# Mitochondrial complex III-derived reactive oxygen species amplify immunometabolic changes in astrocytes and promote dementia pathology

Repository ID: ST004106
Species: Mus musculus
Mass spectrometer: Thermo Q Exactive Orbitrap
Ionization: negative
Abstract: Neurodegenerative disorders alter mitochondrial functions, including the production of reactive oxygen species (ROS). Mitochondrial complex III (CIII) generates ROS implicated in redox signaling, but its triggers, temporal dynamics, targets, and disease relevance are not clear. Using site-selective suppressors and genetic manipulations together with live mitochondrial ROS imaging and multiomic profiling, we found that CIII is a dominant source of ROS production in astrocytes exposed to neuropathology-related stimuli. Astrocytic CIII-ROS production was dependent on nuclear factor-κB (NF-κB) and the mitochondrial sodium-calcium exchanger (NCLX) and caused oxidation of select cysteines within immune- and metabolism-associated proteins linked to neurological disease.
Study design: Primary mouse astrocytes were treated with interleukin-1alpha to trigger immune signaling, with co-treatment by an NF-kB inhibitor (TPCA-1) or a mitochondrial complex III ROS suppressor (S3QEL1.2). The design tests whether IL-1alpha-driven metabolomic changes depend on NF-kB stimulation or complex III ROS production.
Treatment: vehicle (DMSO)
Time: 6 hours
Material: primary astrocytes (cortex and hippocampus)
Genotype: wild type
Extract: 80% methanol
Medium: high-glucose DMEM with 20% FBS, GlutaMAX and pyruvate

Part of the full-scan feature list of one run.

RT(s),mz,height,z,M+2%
578,299.002,7.8e4,-,-
578,171.027,6.8e4,-,-
578,119.030,5.9e4,-,-
578,605.102,5.7e4,-,-
578,260.963,5.0e4,-,-
578,130.014,4.2e4,-,-
580,343.049,2.2e5,1,-
580,321.080,2.0e5,-,-
580,139.984,2.0e5,-,-
580,425.052,1.5e5,1,-
580,171.015,1.3e5,-,-
580,153.017,1.2e5,-,-
580,305.010,9.8e4,-,-
580,201.038,9.5e4,-,-
580,196.028,9.5e4,-,-
580,277.050,7.7e4,-,-
580,215.117,6.7e4,-,-
580,359.023,5.8e4,-,-
580,261.978,5.7e4,-,-
580,545.083,5.1e4,-,-
580,367.016,3.9e4,-,-
581,261.058,1.7e5,-,-
581,117.929,1.7e5,-,-
581,427.125,8.3e4,-,-
581,178.991,6.1e4,-,-
581,165.019,5.9e4,-,-
581,118.927,5.1e4,-,-
581,122.976,4.4e4,-,-
581,118.023,4.4e4,-,-
581,130.041,4.2e4,-,-
581,231.978,4.0e4,-,-
581,396.161,3.7e4,-,-
582,463.093,4.3e5,1,-
582,156.991,2.8e5,-,-
582,215.019,1.2e5,-,-
582,217.019,9.7e4,-,-
582,85.014,8.8e4,-,-
582,156.998,8.0e4,-,-
582,133.052,6.0e4,-,-
582,215.049,5.4e4,-,-
582,125.044,3.8e4,-,-
583,122.025,3.3e5,-,-
583,187.097,2.1e5,-,-
583,282.033,2.0e5,-,-
583,275.054,2.0e5,-,-
583,132.066,1.6e5,-,-
583,462.096,1.4e5,-,-
583,480.107,1.1e5,-,-
583,215.046,1.1e5,-,-
583,231.036,1.1e5,-,-
583,307.084,9.4e4,-,-
583,173.056,8.6e4,-,-
583,114.934,8.4e4,-,-
583,329.109,8.1e4,-,-
583,302.073,6.6e4,-,-
583,215.016,5.3e4,-,-
583,337.054,4.4e4,-,-
584,146.082,1.3e5,-,-
584,348.087,1.2e5,-,-
584,326.145,1.1e5,-,-
584,480.124,1.1e5,-,-
584,276.039,1.0e5,-,-
584,293.068,8.7e4,-,-
584,342.086,8.1e4,-,-
584,184.061,6.7e4,-,-
584,192.033,5.9e4,-,-
584,309.102,4.2e4,-,-
586,211.039,2.5e5,-,-
586,360.130,2.0e5,-,-
586,540.132,1.7e5,1,-
586,454.240,1.3e5,-,-
586,414.093,9.1e4,-,-
586,169.098,9.1e4,-,-
586,208.065,9.1e4,-,-
586,119.039,8.5e4,-,-
586,188.093,6.1e4,-,-
586,284.125,5.8e4,-,-
586,139.999,5.7e4,-,-
586,402.106,5.2e4,-,-
586,122.033,5.0e4,-,-
586,180.055,4.9e4,-,-
586,140.072,4.5e4,-,-
587,285.082,4.8e5,1,-
587,344.102,3.2e5,1,-
587,407.166,1.4e5,-,-
587,715.230,8.7e4,-,-
587,273.120,8.5e4,-,-
587,338.098,6.9e4,-,-
587,191.049,4.6e4,-,-
588,253.009,2.2e5,-,-
588,274.177,1.6e5,-,-
588,354.072,1.3e5,-,-
588,212.054,1.2e5,-,-
588,381.187,1.1e5,-,-
588,308.074,9.4e4,-,-
588,145.039,8.5e4,-,-
588,179.035,7.3e4,-,-
588,103.029,6.6e4,-,-
588,91.778,6.4e4,-,-
589,203.103,4.6e5,-,-
589,179.047,4.6e5,-,-
589,122.025,3.2e5,-,-
589,179.045,1.7e5,-,-
589,397.182,1.2e5,-,-
589,383.167,1.0e5,-,-
589,119.039,9.5e4,-,-
589,222.044,9.4e4,-,-
589,113.020,8.7e4,-,-
589,348.141,5.8e4,-,-
589,243.048,5.6e4,-,-
590,217.119,2.9e5,-,-
590,318.095,2.4e5,-,-
590,312.130,2.0e5,-,-
590,150.049,1.7e5,-,-
590,655.222,1.4e5,-,-
590,417.187,1.2e5,-,-
590,139.017,9.0e4,-,-
590,257.043,7.7e4,-,-
590,912.318,6.5e4,-,-
590,149.024,6.4e4,-,-
590,129.013,5.6e4,-,-
590,247.093,5.6e4,-,-
590,316.265,5.4e4,-,-
590,176.035,5.3e4,-,-
590,215.092,5.2e4,-,-
591,753.282,4.6e5,1,-
591,830.322,2.6e5,1,-
591,239.115,2.1e5,-,-
591,294.069,2.1e5,-,-
591,319.090,1.7e5,-,-
591,220.082,1.2e5,-,-
591,371.118,8.5e4,-,-
591,94.030,7.5e4,-,-
591,832.298,7.4e4,-,-
591,156.005,3.8e4,-,-
593,171.006,3.8e5,-,-
593,360.122,2.1e5,-,-
593,328.116,1.9e5,-,-
593,341.120,1.6e5,-,-
593,387.153,1.4e5,-,-
593,79.031,1.1e5,-,-
593,835.278,9.9e4,-,-
593,104.035,8.5e4,-,-
593,171.041,8.1e4,-,-
593,428.108,8.1e4,-,-
593,161.037,6.8e4,-,-
593,385.115,6.7e4,-,-
593,101.021,6.6e4,-,-
593,89.046,6.1e4,-,-
593,284.098,5.9e4,-,-
594,161.056,3.8e5,-,-
594,179.063,3.5e5,-,-
594,141.980,2.4e5,-,-
594,644.267,2.3e5,-,-
594,267.072,1.8e5,-,-
594,901.368,1.5e5,-,-
594,369.151,9.5e4,-,-
594,88.012,7.9e4,-,-
594,136.991,7.7e4,-,-
594,178.994,7.1e4,-,-
594,197.022,6.0e4,-,-
595,137.986,4.3e5,-,-
595,135.045,3.8e5,-,-
595,114.019,3.4e5,-,-
595,469.168,1.7e5,-,-
595,346.126,1.6e5,-,-
595,290.088,1.4e5,-,-
595,145.062,1.1e5,-,-
595,442.167,1.0e5,-,-
595,127.004,9.4e4,-,-
595,179.069,9.3e4,-,-
595,401.075,7.5e4,-,-
595,89.002,6.3e4,-,-
595,167.046,3.6e4,-,-
596,228.064,2.6e5,-,-
596,162.041,1.4e5,-,-
596,529.175,1.1e5,-,-
596,349.161,9.5e4,-,-
596,122.072,8.6e4,-,-
596,232.093,8.5e4,-,-
596,255.072,6.7e4,-,-
597,211.083,4.6e5,-,-
597,283.113,3.7e5,-,-
597,272.073,1.4e5,-,-
597,283.068,9.5e4,-,-
597,157.014,9.3e4,-,-
597,226.065,8.8e4,-,-
597,115.051,7.6e4,-,-
597,200.067,7.4e4,-,-
597,180.056,6.4e4,-,-
597,775.335,6.0e4,-,-
597,397.115,3.8e4,-,-
598,342.119,3.7e5,1,-
598,517.164,2.5e5,-,-
598,202.029,1.9e5,-,-
598,99.045,1.7e5,-,-
598,166.062,9.2e4,-,-
598,112.052,8.8e4,-,-
598,399.132,8.7e4,-,-
598,202.072,6.4e4,-,-
598,540.216,3.7e4,-,-
600,135.024,2.6e5,-,-
600,156.001,1.4e5,-,-
600,457.156,1.4e5,-,-
600,147.020,9.7e4,-,-
600,299.099,7.7e4,-,-
600,175.061,7.5e4,-,-
601,271.102,4.1e5,-,-
601,115.029,1.4e5,-,-
601,118.059,1.4e5,-,-
601,242.985,9.6e4,-,-
602,118.045,3.7e5,-,-
602,330.140,2.8e5,-,-
602,118.043,2.2e5,-,-
602,430.156,2.0e5,-,-
602,202.083,2.0e5,-,-
602,87.020,1.7e5,-,-
602,121.039,1.7e5,-,-
602,858.923,8.4e4,-,-
602,247.059,6.8e4,-,-
602,138.031,4.3e4,-,-
603,118.056,4.3e5,-,-
603,411.164,3.2e5,-,-
603,127.051,2.2e5,-,-
603,635.253,1.9e5,-,-
603,345.142,1.8e5,-,-
603,203.056,1.6e5,-,-
603,260.980,1.5e5,-,-
603,121.031,1.0e5,-,-
603,282.057,9.8e4,-,-
603,126.028,9.5e4,-,-
604,307.113,3.1e5,-,-
604,74.530,2.6e5,-,-
604,322.082,2.3e5,-,-
604,147.030,2.1e5,-,-
604,390.147,1.2e5,-,-
604,112.040,1.2e5,-,-
606,99.009,2.6e5,-,-
606,135.025,2.4e5,-,-
606,401.102,2.2e5,-,-
606,87.045,2.0e5,-,-
606,342.140,1.3e5,-,-
606,156.030,1.2e5,-,-
606,135.071,1.1e5,-,-
606,460.140,8.7e4,-,-
606,125.018,5.3e4,-,-
606,299.063,4.7e4,-,-
606,163.040,3.7e4,-,-
607,298.091,2.5e5,-,-
607,305.103,1.9e5,-,-
607,136.051,1.8e5,-,-
607,414.147,1.6e5,-,-
607,298.086,1.3e5,-,-
607,179.042,1.1e5,-,-
607,89.037,1.1e5,-,-
607,189.076,1.1e5,-,-
607,367.046,8.9e4,-,-
607,161.037,7.6e4,-,-
607,486.163,6.2e4,-,-
608,200.041,3.7e5,-,-
608,191.067,3.5e5,-,-
608,558.214,2.7e5,-,-
608,466.167,2.4e5,-,-
608,289.089,1.7e5,-,-
608,123.009,1.6e5,-,-
608,81.034,1.4e5,-,-
608,221.024,1.3e5,-,-
608,135.945,1.0e5,-,-
608,71.012,5.0e4,-,-
608,136.048,4.7e4,-,-
609,300.039,4.5e5,-,-
609,170.043,2.2e5,-,-
609,107.035,2.1e5,-,-
609,555.202,2.0e5,-,-
609,159.030,2.0e5,-,-
609,309.131,1.8e5,-,-
609,519.191,1.8e5,-,-
609,276.039,1.7e5,-,-
609,380.104,1.6e5,-,-
609,176.044,1.5e5,-,-
609,320.101,1.4e5,-,-
609,321.096,1.3e5,-,-
609,216.027,8.4e4,-,-
609,94.540,5.3e4,-,-
609,108.057,5.1e4,-,-
610,124.040,4.9e5,-,-
610,460.154,4.6e5,1,-
610,73.029,4.0e5,-,-
610,83.014,3.9e5,-,-
610,137.035,3.6e5,-,-
610,133.014,3.2e5,-,-
610,355.111,3.2e5,1,-
610,342.065,3.0e5,1,-
610,97.029,2.7e5,-,-
610,365.051,2.4e5,-,-
610,269.088,2.0e5,-,-
610,163.049,1.5e5,-,-
610,154.011,1.5e5,-,-
610,144.066,1.4e5,-,-
610,579.199,1.0e5,-,-
610,779.290,9.0e4,-,-
610,113.028,8.7e4,-,-
610,318.055,7.9e4,-,-
610,258.109,5.1e4,-,-
611,324.093,2.6e5,-,-
611,152.996,1.8e5,-,-
611,391.121,1.5e5,-,-
611,258.982,1.4e5,-,-
611,115.004,1.3e5,-,-
611,179.118,1.3e5,-,-
611,153.017,9.3e4,-,-
611,258.047,7.4e4,-,-
611,232.049,5.3e4,-,-
611,498.108,4.0e4,-,-
611,88.062,3.6e4,-,-
613,277.033,4.8e5,-,-
613,95.976,4.2e5,-,-
613,236.052,2.4e5,-,-
613,111.009,2.0e5,-,-
613,374.112,1.7e5,-,-
613,207.051,1.7e5,-,-
613,350.094,1.6e5,-,-
613,344.072,1.4e5,-,-
613,329.108,1.2e5,-,-
613,154.014,1.2e5,-,-
613,288.055,1.1e5,-,-
613,320.092,9.1e4,-,-
613,296.073,8.8e4,-,-
613,152.035,8.7e4,-,-
613,259.078,8.7e4,-,-
613,295.090,8.5e4,-,-
614,170.997,3.5e5,-,-
614,179.049,3.3e5,-,-
614,347.084,2.8e5,-,-
614,166.013,2.6e5,-,-
614,270.003,1.5e5,-,-
614,159.066,1.5e5,-,-
614,261.058,1.4e5,-,-
614,311.098,1.4e5,-,-
614,509.152,1.3e5,-,-
614,249.052,1.3e5,-,-
614,132.066,1.2e5,-,-
614,178.973,1.2e5,-,-
614,223.020,1.2e5,-,-
614,201.037,1.0e5,-,-
614,90.044,9.5e4,-,-
614,136.991,9.1e4,-,-
614,86.025,8.6e4,-,-
614,239.140,7.2e4,-,-
614,190.072,3.6e4,-,-
615,161.056,4.6e5,-,-
615,187.109,2.4e5,-,-
615,211.001,2.0e5,-,-
615,549.173,1.9e5,-,-
615,117.929,1.9e5,-,-
615,391.064,1.5e5,-,-
615,345.072,1.3e5,-,-
615,103.004,1.2e5,-,-
615,109.011,1.1e5,-,-
615,244.025,7.4e4,-,-
615,499.147,7.3e4,-,-
615,371.119,7.1e4,-,-
615,365.115,6.7e4,-,-
615,151.051,6.5e4,-,-
615,72.021,6.5e4,-,-
615,440.120,5.8e4,-,-
615,323.065,4.1e4,-,-
616,285.063,3.7e5,-,-
616,168.018,3.4e5,-,-
616,420.118,3.1e5,-,-
616,309.061,2.4e5,-,-
616,182.032,2.3e5,-,-
616,167.016,2.2e5,-,-
616,137.036,1.9e5,-,-
616,298.022,1.6e5,-,-
616,169.025,1.6e5,-,-
616,167.013,1.5e5,-,-
616,370.066,1.3e5,-,-
616,555.153,1.1e5,-,-
616,332.027,1.1e5,-,-
616,94.980,1.0e5,-,-
616,445.082,9.6e4,-,-
616,191.056,9.2e4,-,-
616,94.030,7.6e4,-,-
616,101.020,6.9e4,-,-
616,285.051,6.8e4,-,-
616,171.066,5.4e4,-,-
617,239.014,4.6e5,-,-
617,278.981,3.3e5,-,-
617,250.024,2.6e5,-,-
617,267.072,1.2e5,-,-
617,236.992,1.1e5,-,-
617,281.977,1.1e5,-,-
617,167.028,1.0e5,-,-
617,299.022,1.0e5,-,-
617,227.971,8.0e4,-,-
617,322.090,7.8e4,-,-
617,156.998,7.0e4,-,-
617,163.025,6.9e4,-,-
617,151.040,6.7e4,-,-
